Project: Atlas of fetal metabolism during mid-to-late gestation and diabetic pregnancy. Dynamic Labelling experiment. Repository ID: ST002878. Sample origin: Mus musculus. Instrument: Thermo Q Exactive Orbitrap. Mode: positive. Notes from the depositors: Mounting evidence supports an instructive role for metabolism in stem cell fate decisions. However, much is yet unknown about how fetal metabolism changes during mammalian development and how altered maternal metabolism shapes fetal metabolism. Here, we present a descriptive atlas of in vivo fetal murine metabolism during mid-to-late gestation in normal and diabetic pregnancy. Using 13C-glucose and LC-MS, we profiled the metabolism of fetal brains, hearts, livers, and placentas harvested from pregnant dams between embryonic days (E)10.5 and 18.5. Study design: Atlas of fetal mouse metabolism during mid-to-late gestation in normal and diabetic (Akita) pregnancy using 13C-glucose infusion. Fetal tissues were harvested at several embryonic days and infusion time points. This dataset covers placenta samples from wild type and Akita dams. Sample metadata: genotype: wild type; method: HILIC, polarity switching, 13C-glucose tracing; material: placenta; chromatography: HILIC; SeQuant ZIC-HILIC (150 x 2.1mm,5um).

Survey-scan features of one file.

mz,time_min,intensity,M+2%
714.5571,11.76,5.4e3,-
318.8991,11.76,5.1e3,-
376.0164,11.76,4.9e3,-
117.0910,11.76,4.7e3,-
396.8471,11.76,3.1e3,-
240.9178,11.76,2.7e3,-
197.1168,11.76,2.4e3,-
423.9597,11.81,4.7e3,-
402.0142,11.81,4.4e3,-
362.8965,11.81,4.3e3,-
366.8718,11.81,3.9e3,-
156.0419,11.81,3.6e3,-
162.9067,11.81,3.4e3,-
199.1436,11.81,2.8e3,-
242.9067,11.87,1.0e4,-
224.8805,11.87,8.3e3,-
709.7888,11.87,4.1e3,-
208.9385,11.87,4.1e3,-
290.8523,11.87,3.8e3,-
177.1271,11.87,3.6e3,-
72.0449,11.87,3.3e3,-
262.1429,11.87,3.0e3,-
375.9539,11.87,2.4e3,-
266.8962,11.92,1.3e4,-
266.9137,11.92,8.9e3,-
264.8885,11.92,6.2e3,-
127.0865,11.92,5.5e3,-
255.0683,11.92,3.7e3,-
224.1272,11.92,2.9e3,-
209.1535,11.92,2.7e3,-
225.1842,11.92,2.6e3,-
184.8886,11.98,1.1e4,-
446.8448,11.98,5.5e3,-
234.0888,11.98,3.6e3,-
141.1020,11.98,3.3e3,-
402.8811,11.98,3.1e3,-
397.9987,11.98,2.6e3,-
88.1125,12.04,2.2e4,-
198.1233,12.04,3.7e3,-
129.1273,12.04,3.4e3,-
